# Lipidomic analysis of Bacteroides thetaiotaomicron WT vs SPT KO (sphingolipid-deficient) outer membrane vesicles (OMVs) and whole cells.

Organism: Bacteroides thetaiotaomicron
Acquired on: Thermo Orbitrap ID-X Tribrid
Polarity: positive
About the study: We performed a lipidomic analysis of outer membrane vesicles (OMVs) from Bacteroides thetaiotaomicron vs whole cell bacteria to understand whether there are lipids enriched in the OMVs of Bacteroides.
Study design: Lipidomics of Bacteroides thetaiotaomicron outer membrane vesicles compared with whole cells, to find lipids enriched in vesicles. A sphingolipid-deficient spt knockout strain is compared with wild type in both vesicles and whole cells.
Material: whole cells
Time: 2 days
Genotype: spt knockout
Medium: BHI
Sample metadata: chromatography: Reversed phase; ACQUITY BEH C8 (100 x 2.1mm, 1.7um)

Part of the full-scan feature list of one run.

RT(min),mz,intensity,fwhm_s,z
11.90,514.899,4.5e4,7,-
11.90,480.887,4.2e4,12,-
11.90,696.782,4.4e4,9,-
11.90,587.818,4.3e4,8,-
11.91,948.595,5.2e4,4,-
11.91,464.823,4.5e4,7,-
11.91,734.750,4.2e4,5,-
11.92,855.742,1.3e5,4,1
11.92,850.786,1.1e5,5,-
11.92,802.787,5.1e4,7,-
11.92,880.746,4.9e4,5,-
11.94,590.826,1.2e5,160,-
11.94,422.835,7.9e4,102,-
11.94,770.772,6.3e4,29,-
11.94,1237.892,5.4e4,15,-
11.94,417.870,5.2e4,40,-
11.94,669.787,4.6e4,8,-
11.94,824.743,7.2e4,10,-
11.94,1253.857,6.3e4,11,-
11.94,730.776,4.2e4,5,-
11.94,745.774,4.2e4,4,-
11.94,703.787,4.2e4,4,-
11.95,1215.910,1.3e5,14,-
11.95,1245.976,5.5e4,15,-
11.95,947.593,5.1e4,21,-
11.95,254.910,4.2e4,49,-
11.96,1217.917,4.7e4,11,-
11.96,844.746,4.4e4,7,-
11.96,1238.895,4.2e4,8,-
11.97,232.928,1.0e5,4,-
11.97,634.796,6.5e4,34,-
11.97,762.773,6.2e4,8,-
11.97,327.078,4.9e4,4,-
11.97,542.871,4.3e4,20,-
11.97,838.786,6.0e4,4,1
11.97,1254.860,4.7e4,12,-
11.98,843.742,7.5e4,5,-
11.98,547.828,5.0e4,34,-
11.99,1216.913,1.0e5,13,-
11.99,926.727,4.9e4,11,-
11.99,943.728,4.3e4,2,-
11.99,242.211,4.2e4,11,-
11.99,881.757,2.5e5,3,1
11.99,1218.366,4.3e4,2,-
11.99,876.740,4.3e4,2,-
12.00,876.802,1.8e5,4,1
12.00,818.726,8.1e4,31,-
12.00,1233.940,7.5e4,20,-
12.00,1244.972,7.0e4,12,-
12.01,579.823,4.9e4,14,-
12.01,552.793,4.5e4,5,-
12.01,615.816,5.6e4,15,-
12.01,892.732,5.3e4,3,-
12.01,764.755,4.6e4,3,-
12.02,1232.937,9.7e4,14,-
12.02,412.899,4.4e4,40,-
12.02,638.810,4.4e4,7,-
12.03,731.758,4.8e4,4,-
12.03,1273.951,6.0e4,12,-
12.03,341.883,4.5e4,7,-
12.04,232.928,9.7e4,3,-
12.04,870.724,5.7e4,21,-
12.05,1014.695,4.3e4,5,-
12.05,336.886,4.3e4,34,-
12.05,689.769,4.2e4,12,-
12.05,553.824,4.8e4,7,-
12.05,628.819,4.5e4,9,-
12.06,327.078,4.4e4,17,-
12.06,576.815,4.3e4,4,-
12.07,232.928,8.7e4,2,-
12.07,751.769,4.4e4,3,-
12.07,444.888,5.0e4,7,-
12.08,745.775,5.0e4,5,-
12.08,708.750,4.6e4,19,-
12.08,902.817,2.1e5,3,1
12.08,665.796,6.3e4,8,-
12.08,918.729,4.8e4,7,-
12.09,907.773,2.1e5,3,1
12.09,758.776,4.8e4,4,-
12.10,853.686,2.2e5,3,-
12.10,532.830,4.2e4,19,-
12.10,237.079,4.2e4,22,-
12.10,1293.976,1.7e5,3,1
12.10,730.776,5.1e4,7,-
12.10,904.824,4.9e4,3,-
12.10,505.840,4.6e4,21,-
12.10,496.898,4.5e4,19,-
12.10,540.447,4.2e4,27,-
12.11,946.709,5.4e4,4,-
12.11,566.823,5.0e4,37,-
12.12,232.928,9.3e4,3,-
12.12,722.765,5.1e4,4,-
12.12,587.818,4.7e4,8,-
12.12,838.759,5.0e4,17,-
12.12,312.910,4.6e4,26,-
12.12,683.803,4.2e4,3,-
12.13,485.857,6.2e4,43,-
12.13,926.728,4.3e4,3,-
12.14,853.805,6.9e4,4,-
12.14,558.868,5.2e4,58,-
12.14,311.940,4.3e4,4,-
12.14,857.756,1.0e5,4,1
12.15,531.477,4.3e4,9,-
12.16,852.802,9.6e4,3,-
12.16,770.772,5.7e4,7,-
12.16,533.812,5.3e4,72,-
12.16,669.787,5.1e4,22,-
12.16,490.881,4.4e4,12,-
12.16,613.817,4.8e4,12,-
12.17,693.773,5.2e4,6,-
12.18,232.928,1.0e5,5,-
12.19,284.937,9.7e4,144,-
12.19,771.775,5.6e4,6,-
12.19,601.799,4.6e4,7,-
12.19,830.764,4.5e4,3,-
12.20,832.742,5.4e4,39,-
12.20,384.868,4.9e4,35,-
12.21,553.824,5.6e4,4,-
12.21,799.746,4.7e4,9,-
12.21,795.754,4.5e4,13,-
12.21,232.928,9.7e4,3,-
12.21,717.776,5.0e4,20,-
12.21,687.798,4.8e4,2,-
12.22,751.769,4.8e4,7,-
12.22,300.914,4.5e4,10,-
12.22,496.898,4.2e4,6,-
12.23,487.859,4.2e4,3,-
12.23,883.773,5.6e4,4,1
12.23,703.787,5.3e4,9,-
12.24,750.738,6.0e4,67,-
12.24,1268.876,5.8e4,16,-
12.25,696.782,5.2e4,24,-
12.25,545.830,5.1e4,19,-
12.25,416.856,4.7e4,30,-
12.25,518.843,4.3e4,7,-
12.25,1231.932,6.9e4,11,-
12.25,634.440,5.1e4,9,2
12.25,880.749,4.5e4,11,-
12.26,1229.926,1.7e5,12,-
12.27,1248.958,5.7e4,14,-
12.28,665.796,5.5e4,25,-
12.28,727.767,4.6e4,2,-
12.28,636.817,4.2e4,5,-
12.29,232.928,1.0e5,5,-
12.29,664.787,4.6e4,4,-
12.29,974.683,4.4e4,4,-
12.29,745.775,4.4e4,5,-
12.29,675.788,4.3e4,6,-
12.29,576.815,5.6e4,9,-
12.29,587.818,5.3e4,6,-
12.29,699.790,4.6e4,4,-
12.30,946.708,4.6e4,7,-
12.30,1267.872,9.5e4,10,-
12.30,1251.907,6.0e4,13,1
12.30,615.815,5.8e4,4,-
12.31,1230.929,1.3e5,13,-
12.31,1247.955,1.0e5,12,-
12.31,945.747,6.7e4,3,1
12.31,318.328,4.2e4,2,-
12.32,539.829,4.7e4,15,-
12.32,604.817,4.7e4,7,-
12.32,553.824,4.3e4,9,-
12.32,909.788,6.7e4,4,1
12.33,690.789,6.2e4,7,-
12.33,644.802,5.1e4,5,-
12.33,695.786,4.5e4,24,-
12.34,1246.952,1.1e5,13,-
12.34,971.768,4.8e4,4,-
12.34,512.416,4.8e4,53,-
12.34,1258.988,6.8e4,22,1
12.34,649.473,4.4e4,7,-
12.34,638.309,4.3e4,5,-
12.35,1000.682,4.2e4,7,-
12.36,525.872,4.2e4,5,-
12.36,1498.410,1.8e5,15,-
12.36,232.928,1.1e5,5,-
12.36,722.765,5.4e4,19,-
12.36,954.700,5.1e4,10,-
12.36,496.898,4.6e4,13,-
12.36,668.804,4.3e4,5,-
12.36,550.815,4.2e4,4,-
12.37,220.945,5.0e4,59,-
12.38,867.735,5.7e4,6,-
12.38,881.752,4.3e4,3,-
12.38,356.909,4.7e4,5,-
12.38,683.782,4.7e4,17,-
12.38,434.869,4.2e4,4,-
12.40,799.747,4.7e4,6,-
12.40,460.927,4.4e4,15,-
12.40,804.250,4.2e4,4,-
12.40,974.682,4.3e4,2,-
12.40,876.742,4.2e4,3,-
12.41,232.928,1.2e5,2,-
12.41,662.788,5.5e4,17,-
12.41,745.774,4.5e4,15,-
12.41,771.775,4.2e4,9,-
12.41,471.841,9.0e4,192,-
12.41,403.854,6.1e4,115,-
12.41,327.078,4.2e4,26,-
12.42,832.742,4.9e4,18,-
